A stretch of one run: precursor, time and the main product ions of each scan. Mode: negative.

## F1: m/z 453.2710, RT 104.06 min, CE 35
| m/z | rel. int. |
|---|---|
| 407.341 | 100 |
| 435.013 | 4 |

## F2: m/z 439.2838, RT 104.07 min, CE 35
| m/z | rel. int. |
|---|---|
| 205.168 | 1 |
| 210.964 | 2 |
| 225.119 | 1 |
| 232.981 | 4 |
| 241.254 | 1 |
| 255.236 | 8 |
| 256.295 | 4 |
| 283.165 | 3 |
| 285.340 | 2 |
| 287.100 | 6 |
| 293.180 | 3 |
| 304.118 | 3 |
| 319.371 | 3 |
| 325.238 | 17 |
| 345.375 | 3 |
| 353.413 | 5 |
| 359.356 | 2 |
| 361.223 | 5 |
| 365.189 | 6 |
| 370.232 | 2 |
| 377.415 | 9 |
| 381.430 | 8 |
| 385.286 | 18 |
| 393.344 | 9 |
| 395.391 | 23 |
| 403.134 | 6 |
| 419.754 | 4 |
| 421.507 | 100 |
| 423.399 | 4 |

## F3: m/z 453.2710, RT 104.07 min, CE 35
| m/z | rel. int. |
|---|---|
| 408.386 | 100 |
| 435.779 | 5 |

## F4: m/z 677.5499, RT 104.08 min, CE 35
| m/z | rel. int. |
|---|---|
| 351.294 | 9 |
| 381.284 | 38 |
| 398.952 | 46 |
| 421.654 | 13 |
| 438.233 | 11 |
| 490.296 | 12 |
| 515.711 | 6 |
| 525.399 | 18 |
| 532.165 | 13 |
| 573.380 | 14 |
| 579.481 | 25 |
| 587.967 | 5 |
| 591.984 | 15 |
| 597.451 | 34 |
| 602.212 | 10 |
| 608.639 | 12 |
| 609.968 | 12 |
| 614.212 | 8 |
| 615.866 | 21 |
| 616.571 | 9 |
| 617.634 | 14 |
| 620.586 | 6 |
| 631.935 | 96 |
| 632.669 | 6 |
| 633.708 | 25 |
| 634.898 | 37 |
| 640.496 | 5 |
| 642.238 | 21 |
| 647.516 | 19 |
| 649.394 | 13 |
| 650.597 | 26 |
| 659.431 | 32 |
| 660.521 | 100 |
| 661.594 | 38 |
| 663.435 | 13 |
| 664.435 | 31 |

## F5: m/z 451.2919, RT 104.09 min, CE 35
| m/z | rel. int. |
|---|---|
| 405.345 | 100 |
| 407.445 | 4 |
| 415.140 | 4 |
| 433.306 | 8 |

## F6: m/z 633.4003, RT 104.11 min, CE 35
| m/z | rel. int. |
|---|---|
| 224.745 | 3 |
| 280.921 | 5 |
| 305.193 | 2 |
| 321.212 | 3 |
| 333.386 | 2 |
| 349.346 | 2 |
| 378.957 | 3 |
| 380.947 | 2 |
| 385.248 | 2 |
| 437.213 | 2 |
| 473.777 | 4 |
| 505.492 | 4 |
| 519.703 | 4 |
| 529.315 | 2 |
| 539.558 | 3 |
| 544.440 | 2 |
| 545.423 | 2 |
| 547.348 | 2 |
| 549.113 | 10 |
| 557.294 | 2 |
| 560.417 | 3 |
| 561.331 | 9 |
| 564.196 | 1 |
| 565.318 | 9 |
| 571.370 | 3 |
| 573.800 | 7 |
| 577.506 | 2 |
| 579.163 | 4 |
| 589.320 | 9 |
| 589.927 | 3 |
| 597.264 | 100 |
| 603.406 | 1 |
| 605.634 | 5 |
| 615.401 | 28 |
| 616.255 | 2 |
| 618.370 | 2 |

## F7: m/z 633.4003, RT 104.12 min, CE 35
| m/z | rel. int. |
|---|---|
| 225.186 | 5 |
| 226.138 | 4 |
| 295.114 | 3 |
| 318.297 | 2 |
| 321.362 | 1 |
| 357.782 | 3 |
| 358.799 | 1 |
| 378.273 | 1 |
| 383.347 | 1 |
| 387.391 | 2 |
| 407.172 | 4 |
| 445.270 | 1 |
| 456.215 | 3 |
| 464.506 | 2 |
| 515.725 | 2 |
| 518.313 | 2 |
| 526.544 | 2 |
| 528.370 | 3 |
| 550.191 | 5 |
| 573.050 | 2 |
| 578.803 | 2 |
| 580.474 | 3 |
| 588.249 | 3 |
| 589.470 | 9 |
| 590.206 | 2 |
| 590.877 | 2 |
| 596.670 | 3 |
| 598.460 | 100 |
| 603.549 | 4 |
| 606.009 | 1 |
| 606.674 | 2 |
| 615.810 | 15 |
| 616.480 | 9 |
| 620.208 | 1 |

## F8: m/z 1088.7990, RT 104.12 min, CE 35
| m/z | rel. int. |
|---|---|
| 587.943 | 4 |
| 712.347 | 15 |
| 741.493 | 4 |
| 758.603 | 11 |
| 759.321 | 19 |
| 759.999 | 4 |
| 812.137 | 15 |
| 819.466 | 39 |
| 834.768 | 13 |
| 921.307 | 22 |
| 943.723 | 4 |
| 951.572 | 7 |
| 958.476 | 5 |
| 997.654 | 5 |
| 999.517 | 14 |
| 1000.904 | 6 |
| 1025.176 | 5 |
| 1029.859 | 6 |
| 1032.303 | 5 |
| 1042.548 | 79 |
| 1043.704 | 100 |
| 1044.737 | 12 |
| 1045.350 | 4 |
| 1071.056 | 29 |

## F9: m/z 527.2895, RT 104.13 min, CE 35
| m/z | rel. int. |
|---|---|
| 224.911 | 4 |
| 286.142 | 2 |
| 317.137 | 3 |
| 327.384 | 4 |
| 329.162 | 2 |
| 361.358 | 2 |
| 372.888 | 5 |
| 374.892 | 8 |
| 381.363 | 1 |
| 399.276 | 2 |
| 415.453 | 6 |
| 426.158 | 2 |
| 442.983 | 3 |
| 459.320 | 1 |
| 463.234 | 2 |
| 467.543 | 5 |
| 469.702 | 1 |
| 480.482 | 8 |
| 483.420 | 31 |
| 499.487 | 3 |
| 509.442 | 100 |
| 510.475 | 26 |
| 512.132 | 1 |
| 518.731 | 6 |

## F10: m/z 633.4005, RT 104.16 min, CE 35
| m/z | rel. int. |
|---|---|
| 224.976 | 14 |
| 249.941 | 3 |
| 272.017 | 3 |
| 357.126 | 3 |
| 379.952 | 5 |
| 415.759 | 2 |
| 420.500 | 6 |
| 432.288 | 8 |
| 464.054 | 2 |
| 466.476 | 3 |
| 469.927 | 1 |
| 480.162 | 9 |
| 508.519 | 3 |
| 546.605 | 2 |
| 550.464 | 7 |
| 553.411 | 3 |
| 556.753 | 3 |
| 557.538 | 4 |
| 559.697 | 6 |
| 566.551 | 5 |
| 568.409 | 4 |
| 571.691 | 5 |
| 575.224 | 3 |
| 579.369 | 1 |
| 580.648 | 8 |
| 582.694 | 2 |
| 590.367 | 12 |
| 592.612 | 10 |
| 593.540 | 4 |
| 596.491 | 3 |
| 597.846 | 7 |
| 598.452 | 100 |
| 603.361 | 4 |
| 608.100 | 4 |
| 616.161 | 29 |
| 617.224 | 17 |

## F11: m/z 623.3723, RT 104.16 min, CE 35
| m/z | rel. int. |
|---|---|
| 262.107 | 10 |
| 266.199 | 6 |
| 285.251 | 8 |
| 293.267 | 38 |
| 299.338 | 15 |
| 309.340 | 10 |
| 311.111 | 7 |
| 336.167 | 11 |
| 369.128 | 23 |
| 399.281 | 12 |
| 409.787 | 6 |
| 411.491 | 6 |
| 427.393 | 8 |
| 465.679 | 17 |
| 493.095 | 10 |
| 497.355 | 26 |
| 519.652 | 34 |
| 521.398 | 26 |
| 530.641 | 10 |
| 533.524 | 12 |
| 547.422 | 29 |
| 559.370 | 11 |
| 563.589 | 13 |
| 565.587 | 11 |
| 577.328 | 50 |
| 577.935 | 6 |
| 579.565 | 52 |
| 584.827 | 12 |
| 586.902 | 9 |
| 589.813 | 16 |
| 591.773 | 38 |
| 603.362 | 19 |
| 604.559 | 25 |
| 605.499 | 100 |
| 606.450 | 25 |
| 619.570 | 11 |

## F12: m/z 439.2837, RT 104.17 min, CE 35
| m/z | rel. int. |
|---|---|
| 175.949 | 2 |
| 187.058 | 6 |
| 239.133 | 5 |
| 241.283 | 4 |
| 291.353 | 1 |
| 316.060 | 3 |
| 326.393 | 2 |
| 327.048 | 6 |
| 329.080 | 4 |
| 331.337 | 3 |
| 347.369 | 29 |
| 351.384 | 1 |
| 352.874 | 2 |
| 367.254 | 4 |
| 379.280 | 5 |
| 381.461 | 5 |
| 383.317 | 7 |
| 385.374 | 8 |
| 387.178 | 4 |
| 395.757 | 11 |
| 397.377 | 100 |
| 400.334 | 5 |
| 403.323 | 8 |
| 405.051 | 2 |
| 409.745 | 2 |
| 410.679 | 11 |
| 411.788 | 2 |
| 413.151 | 2 |
| 413.877 | 6 |
| 423.347 | 42 |
| 425.346 | 4 |

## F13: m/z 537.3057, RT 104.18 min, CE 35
| m/z | rel. int. |
|---|---|
| 254.878 | 4 |
| 281.051 | 6 |
| 283.092 | 38 |
| 287.303 | 4 |
| 343.331 | 10 |
| 353.201 | 4 |
| 357.411 | 3 |
| 359.358 | 4 |
| 365.223 | 4 |
| 394.338 | 12 |
| 409.420 | 4 |
| 417.423 | 6 |
| 440.097 | 3 |
| 447.404 | 4 |
| 449.320 | 5 |
| 453.524 | 7 |
| 456.895 | 11 |
| 465.511 | 13 |
| 469.168 | 12 |
| 474.346 | 3 |
| 475.392 | 17 |
| 477.735 | 10 |
| 479.434 | 4 |
| 491.207 | 7 |
| 493.262 | 19 |
| 493.868 | 5 |
| 499.089 | 3 |
| 500.919 | 7 |
| 503.456 | 11 |
| 509.328 | 24 |
| 516.980 | 4 |
| 518.365 | 18 |
| 519.484 | 48 |
| 520.780 | 6 |
| 521.394 | 100 |
| 522.395 | 16 |

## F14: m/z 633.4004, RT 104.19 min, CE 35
| m/z | rel. int. |
|---|---|
| 215.988 | 3 |
| 224.939 | 26 |
| 230.004 | 2 |
| 257.075 | 2 |
| 293.211 | 2 |
| 313.728 | 2 |
| 333.149 | 3 |
| 340.336 | 4 |
| 359.360 | 4 |
| 387.387 | 5 |
| 403.483 | 2 |
| 417.432 | 3 |
| 431.392 | 3 |
| 433.369 | 2 |
| 440.227 | 3 |
| 487.555 | 2 |
| 495.400 | 3 |
| 504.190 | 6 |
| 536.506 | 5 |
| 549.394 | 6 |
| 559.754 | 2 |
| 561.533 | 5 |
| 563.679 | 3 |
| 564.746 | 2 |
| 565.351 | 5 |
| 573.662 | 6 |
| 579.405 | 10 |
| 581.456 | 2 |
| 585.745 | 3 |
| 588.424 | 4 |
| 589.414 | 10 |
| 597.429 | 100 |
| 605.569 | 6 |
| 615.412 | 21 |
| 616.097 | 4 |
| 617.511 | 6 |

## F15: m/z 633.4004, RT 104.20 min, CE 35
| m/z | rel. int. |
|---|---|
| 224.982 | 11 |
| 291.935 | 3 |
| 315.210 | 4 |
| 370.170 | 1 |
| 380.389 | 2 |
| 387.068 | 6 |
| 408.372 | 3 |
| 462.282 | 2 |
| 463.334 | 4 |
| 477.448 | 2 |
| 502.384 | 2 |
| 506.534 | 3 |
| 507.736 | 1 |
| 517.270 | 2 |
| 519.272 | 5 |
| 523.676 | 2 |
| 530.516 | 4 |
| 543.450 | 4 |
| 546.557 | 2 |
| 548.144 | 3 |
| 550.337 | 11 |
| 563.047 | 3 |
| 566.617 | 9 |
| 571.520 | 3 |
| 572.386 | 2 |
| 579.547 | 4 |
| 580.360 | 5 |
| 589.577 | 11 |
| 590.744 | 5 |
| 591.622 | 1 |
| 598.436 | 100 |
| 603.517 | 2 |
| 605.740 | 1 |
| 606.619 | 1 |
| 615.700 | 13 |
| 616.591 | 17 |

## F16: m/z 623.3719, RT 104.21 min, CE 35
| m/z | rel. int. |
|---|---|
| 339.096 | 22 |
| 361.324 | 42 |
| 363.436 | 11 |
| 369.143 | 17 |
| 371.177 | 21 |
| 393.233 | 7 |
| 397.109 | 9 |
| 398.935 | 14 |
| 444.531 | 9 |
| 468.516 | 25 |
| 484.314 | 10 |
| 502.392 | 19 |
| 511.336 | 8 |
| 519.239 | 8 |
| 521.730 | 10 |
| 529.645 | 21 |
| 534.763 | 10 |
| 539.469 | 14 |
| 547.838 | 22 |
| 549.598 | 25 |
| 555.487 | 22 |
| 560.476 | 32 |
| 561.259 | 29 |
| 561.987 | 27 |
| 563.249 | 7 |
| 567.292 | 56 |
| 577.672 | 97 |
| 578.557 | 14 |
| 579.392 | 82 |
| 579.999 | 78 |
| 592.373 | 15 |
| 594.492 | 8 |
| 595.338 | 32 |
| 605.004 | 44 |
| 605.783 | 100 |
| 607.517 | 27 |

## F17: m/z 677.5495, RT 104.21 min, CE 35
| m/z | rel. int. |
|---|---|
| 305.194 | 6 |
| 350.968 | 5 |
| 377.073 | 14 |
| 383.385 | 6 |
| 389.229 | 8 |
| 405.137 | 12 |
| 415.233 | 9 |
| 421.655 | 8 |
| 483.389 | 21 |
| 489.670 | 5 |
| 499.729 | 11 |
| 505.702 | 6 |
| 511.120 | 8 |
| 514.574 | 5 |
| 519.315 | 5 |
| 525.573 | 13 |
| 531.467 | 20 |
| 563.051 | 8 |
| 565.280 | 8 |
| 566.286 | 6 |
| 593.224 | 53 |
| 597.769 | 15 |
| 609.561 | 4 |
| 613.307 | 40 |
| 615.718 | 21 |
| 617.764 | 13 |
| 621.494 | 11 |
| 623.540 | 10 |
| 631.389 | 68 |
| 633.540 | 47 |
| 639.582 | 4 |
| 641.417 | 30 |
| 645.337 | 17 |
| 648.655 | 4 |
| 659.625 | 100 |
| 660.502 | 16 |

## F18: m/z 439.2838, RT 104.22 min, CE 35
| m/z | rel. int. |
|---|---|
| 147.072 | 3 |
| 160.999 | 1 |
| 209.027 | 2 |
| 231.115 | 4 |
| 275.187 | 8 |
| 285.201 | 9 |
| 285.972 | 2 |
| 288.041 | 5 |
| 327.232 | 3 |
| 329.289 | 2 |
| 333.283 | 6 |
| 335.247 | 12 |
| 340.417 | 2 |
| 351.273 | 3 |
| 353.414 | 3 |
| 356.224 | 3 |
| 360.069 | 6 |
| 365.192 | 7 |
| 367.368 | 7 |
| 368.903 | 5 |
| 373.379 | 3 |
| 377.451 | 4 |
| 378.430 | 8 |
| 379.681 | 24 |
| 381.459 | 13 |
| 382.468 | 3 |
| 383.243 | 7 |
| 395.299 | 18 |
| 397.432 | 100 |
| 405.379 | 23 |
| 410.726 | 1 |
| 413.304 | 8 |
| 423.112 | 46 |
| 424.223 | 5 |
| 429.784 | 6 |

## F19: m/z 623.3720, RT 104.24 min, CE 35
| m/z | rel. int. |
|---|---|
| 259.213 | 7 |
| 300.988 | 9 |
| 316.888 | 9 |
| 320.979 | 4 |
| 332.108 | 4 |
| 363.398 | 6 |
| 367.414 | 6 |
| 371.207 | 5 |
| 371.992 | 7 |
| 395.416 | 3 |
| 401.406 | 4 |
| 410.162 | 4 |
| 433.079 | 6 |
| 455.532 | 8 |
| 466.729 | 6 |
| 503.213 | 8 |
| 504.703 | 5 |
| 518.432 | 6 |
| 521.436 | 15 |
| 523.366 | 7 |
| 531.425 | 6 |
| 543.114 | 8 |
| 548.944 | 4 |
| 555.480 | 3 |
| 561.315 | 16 |
| 562.179 | 12 |
| 564.632 | 5 |
| 567.321 | 7 |
| 576.899 | 6 |
| 577.729 | 9 |
| 579.135 | 100 |
| 579.862 | 4 |
| 585.375 | 6 |
| 596.876 | 5 |
| 604.829 | 11 |
| 605.740 | 55 |

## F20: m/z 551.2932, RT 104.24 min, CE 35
| m/z | rel. int. |
|---|---|
| 185.156 | 20 |
| 211.068 | 26 |
| 231.105 | 12 |
| 236.107 | 11 |
| 247.157 | 17 |
| 267.088 | 11 |
| 269.245 | 17 |
| 273.233 | 11 |
| 276.157 | 15 |
| 297.355 | 13 |
| 305.109 | 14 |
| 315.249 | 21 |
| 316.343 | 12 |
| 333.066 | 37 |
| 361.429 | 83 |
| 371.215 | 11 |
| 401.352 | 21 |
| 424.225 | 17 |
| 438.452 | 12 |
| 449.273 | 19 |
| 467.383 | 46 |
| 477.461 | 20 |
| 487.418 | 32 |
| 489.726 | 37 |
| 491.672 | 16 |
| 493.576 | 52 |
| 495.351 | 23 |
| 505.687 | 16 |
| 506.475 | 30 |
| 507.382 | 51 |
| 515.502 | 100 |
| 517.060 | 12 |
| 521.767 | 11 |
| 532.752 | 39 |
| 533.545 | 38 |
| 534.343 | 16 |

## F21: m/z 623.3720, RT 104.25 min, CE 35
| m/z | rel. int. |
|---|---|
| 182.941 | 4 |
| 197.154 | 11 |
| 261.237 | 5 |
| 284.327 | 6 |
| 292.931 | 5 |
| 353.388 | 11 |
| 355.138 | 5 |
| 373.413 | 22 |
| 396.365 | 19 |
| 416.496 | 21 |
| 442.456 | 48 |
| 472.326 | 9 |
| 476.858 | 4 |
| 520.718 | 4 |
| 531.725 | 12 |
| 539.800 | 37 |
| 543.466 | 8 |
| 545.958 | 9 |
| 550.739 | 6 |
| 563.240 | 26 |
| 565.321 | 23 |
| 568.504 | 21 |
| 577.578 | 60 |
| 579.926 | 20 |
| 580.650 | 8 |
| 581.633 | 7 |
| 589.551 | 12 |
| 593.037 | 4 |
| 596.574 | 7 |
| 597.668 | 11 |
| 605.299 | 81 |
| 606.088 | 42 |
| 606.809 | 100 |
| 608.562 | 25 |
| 609.711 | 70 |

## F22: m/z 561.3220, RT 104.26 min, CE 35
| m/z | rel. int. |
|---|---|
| 175.070 | 5 |
| 205.193 | 8 |
| 209.013 | 5 |
| 242.960 | 12 |
| 256.224 | 4 |
| 257.131 | 4 |
| 309.040 | 20 |
| 323.207 | 3 |
| 329.103 | 24 |
| 348.355 | 10 |
| 351.334 | 6 |
| 359.225 | 3 |
| 361.411 | 8 |
| 390.959 | 4 |
| 394.296 | 13 |
| 406.491 | 3 |
| 407.394 | 9 |
| 409.320 | 8 |
| 435.269 | 9 |
| 447.372 | 7 |
| 465.409 | 9 |
| 470.267 | 2 |
| 473.695 | 7 |
| 493.278 | 100 |
| 499.665 | 3 |
| 511.122 | 5 |
| 513.786 | 4 |
| 515.471 | 35 |
| 516.228 | 23 |
| 517.585 | 27 |
| 519.426 | 8 |
| 525.621 | 14 |
| 527.673 | 10 |
| 533.153 | 7 |
| 543.496 | 46 |
| 546.024 | 2 |

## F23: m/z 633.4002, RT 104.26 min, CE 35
| m/z | rel. int. |
|---|---|
| 181.079 | 4 |
| 215.254 | 6 |
| 225.019 | 6 |
| 225.824 | 3 |
| 272.259 | 3 |
| 297.283 | 3 |
| 333.379 | 3 |
| 383.064 | 3 |
| 391.396 | 2 |
| 407.497 | 5 |
| 419.784 | 3 |
| 441.428 | 4 |
| 453.955 | 2 |
| 465.441 | 9 |
| 495.775 | 5 |
| 503.391 | 2 |
| 525.432 | 18 |
| 533.702 | 4 |
| 535.475 | 3 |
| 551.425 | 13 |
| 562.692 | 4 |
| 565.681 | 4 |
| 567.567 | 2 |
| 575.597 | 7 |
| 577.523 | 82 |
| 581.235 | 2 |
| 589.475 | 7 |
| 591.007 | 18 |
| 591.761 | 3 |
| 592.647 | 8 |
| 597.532 | 62 |
| 599.504 | 100 |
| 601.345 | 4 |
| 607.688 | 5 |
| 616.664 | 7 |
| 617.422 | 34 |

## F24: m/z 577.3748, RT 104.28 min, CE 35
| m/z | rel. int. |
|---|---|
| 174.938 | 2 |
| 417.460 | 11 |
| 471.517 | 1 |
| 485.514 | 58 |
| 493.426 | 1 |
| 503.448 | 100 |
| 541.221 | 1 |
| 562.406 | 1 |

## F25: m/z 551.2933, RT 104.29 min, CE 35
| m/z | rel. int. |
|---|---|
| 191.074 | 12 |
| 233.283 | 9 |
| 233.967 | 9 |
| 262.234 | 15 |
| 263.164 | 9 |
| 270.185 | 9 |
| 275.151 | 15 |
| 289.158 | 11 |
| 291.066 | 15 |
| 296.132 | 10 |
| 305.302 | 14 |
| 319.246 | 10 |
| 321.023 | 11 |
| 323.183 | 10 |
| 333.209 | 34 |
| 335.338 | 11 |
| 343.376 | 22 |
| 345.373 | 18 |
| 347.382 | 15 |
| 361.214 | 96 |
| 363.175 | 41 |
| 402.156 | 11 |
| 457.403 | 10 |
| 461.524 | 15 |
| 467.460 | 18 |
| 469.387 | 13 |
| 506.330 | 19 |
| 507.677 | 26 |
| 508.324 | 10 |
| 515.590 | 100 |
| 521.538 | 11 |
| 522.515 | 26 |
| 530.985 | 11 |
| 532.391 | 24 |
| 533.522 | 62 |
| 535.956 | 16 |

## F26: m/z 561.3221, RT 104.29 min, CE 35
| m/z | rel. int. |
|---|---|
| 167.954 | 6 |
| 212.239 | 9 |
| 249.080 | 5 |
| 273.338 | 10 |
| 276.190 | 6 |
| 279.293 | 4 |
| 303.160 | 6 |
| 317.706 | 5 |
| 324.185 | 6 |
| 346.272 | 6 |
| 351.891 | 5 |
| 357.170 | 6 |
| 361.172 | 39 |
| 383.424 | 9 |
| 391.349 | 15 |
| 421.251 | 13 |
| 433.840 | 4 |
| 435.404 | 7 |
| 446.346 | 12 |
| 459.330 | 7 |
| 473.667 | 4 |
| 477.707 | 9 |
| 481.393 | 19 |
| 487.401 | 14 |
| 493.461 | 100 |
| 503.337 | 14 |
| 515.490 | 24 |
| 517.615 | 12 |
| 525.427 | 31 |
| 531.940 | 5 |
| 532.644 | 11 |
| 533.575 | 37 |
| 542.256 | 49 |
| 543.704 | 23 |
| 545.026 | 13 |
| 546.151 | 6 |

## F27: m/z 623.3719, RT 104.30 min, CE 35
| m/z | rel. int. |
|---|---|
| 352.230 | 23 |
| 354.169 | 13 |
| 356.395 | 18 |
| 357.376 | 11 |
| 363.364 | 9 |
| 371.285 | 86 |
| 373.153 | 10 |
| 381.415 | 10 |
| 387.338 | 24 |
| 423.678 | 8 |
| 462.512 | 19 |
| 488.432 | 11 |
| 518.675 | 18 |
| 519.674 | 19 |
| 521.837 | 16 |
| 532.336 | 7 |
| 535.103 | 6 |
| 536.710 | 17 |
| 538.611 | 16 |
| 540.870 | 9 |
| 549.626 | 21 |
| 550.547 | 26 |
| 555.577 | 20 |
| 556.472 | 13 |
| 561.775 | 18 |
| 563.506 | 47 |
| 565.350 | 18 |
| 577.500 | 13 |
| 579.524 | 87 |
| 588.266 | 12 |
| 590.928 | 11 |
| 605.277 | 30 |
| 605.994 | 36 |
| 606.800 | 68 |
| 607.655 | 69 |
| 609.677 | 100 |

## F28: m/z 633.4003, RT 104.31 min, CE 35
| m/z | rel. int. |
|---|---|
| 224.958 | 2 |
| 299.248 | 2 |
| 325.245 | 1 |
| 358.107 | 2 |
| 363.058 | 2 |
| 373.297 | 2 |
| 401.719 | 2 |
| 414.339 | 3 |
| 443.297 | 2 |
| 455.722 | 1 |
| 483.472 | 3 |
| 489.576 | 2 |
| 503.426 | 2 |
| 515.490 | 2 |
| 521.782 | 1 |
| 525.374 | 7 |
| 548.625 | 2 |
| 549.228 | 3 |
| 551.338 | 5 |
| 561.365 | 3 |
| 563.576 | 3 |
| 573.578 | 3 |
| 575.040 | 4 |
| 577.567 | 100 |
| 579.185 | 9 |
| 587.906 | 1 |
| 589.479 | 2 |
| 590.891 | 2 |
| 591.882 | 4 |
| 593.273 | 4 |
| 597.395 | 46 |
| 599.406 | 30 |
| 605.496 | 3 |
| 616.931 | 7 |
| 617.708 | 15 |
| 618.436 | 1 |

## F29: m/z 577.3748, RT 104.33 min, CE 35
| m/z | rel. int. |
|---|---|
| 175.038 | 3 |
| 417.471 | 13 |
| 471.474 | 2 |
| 485.407 | 58 |
| 503.445 | 100 |
| 521.492 | 1 |
| 562.459 | 1 |

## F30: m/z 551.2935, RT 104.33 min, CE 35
| m/z | rel. int. |
|---|---|
| 191.004 | 7 |
| 203.174 | 8 |
| 247.912 | 10 |
| 258.073 | 12 |
| 275.138 | 16 |
| 276.192 | 8 |
| 283.097 | 8 |
| 289.094 | 11 |
| 302.175 | 7 |
| 311.122 | 27 |
| 313.335 | 7 |
| 317.384 | 23 |
| 323.213 | 29 |
| 329.144 | 10 |
| 331.208 | 7 |
| 333.341 | 14 |
| 361.291 | 60 |
| 363.447 | 15 |
| 369.672 | 16 |
| 375.287 | 7 |
| 379.389 | 9 |
| 396.420 | 11 |
| 416.015 | 7 |
| 429.109 | 14 |
| 453.880 | 10 |
| 467.363 | 23 |
| 469.537 | 8 |
| 489.682 | 7 |
| 493.247 | 19 |
| 497.466 | 15 |
| 506.539 | 15 |
| 507.461 | 39 |
| 515.464 | 100 |
| 533.894 | 9 |
| 535.383 | 8 |
| 536.385 | 11 |

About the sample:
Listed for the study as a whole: Petroselinum crispum, blank sample
Acquired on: LTQ-FT (Thermo Fisher Scientific)
Sample: tissue: root; treatment: cultivation shelf grown, 15N labeled; cultivar: Paramount
Title: LC-MS analysis of parsley
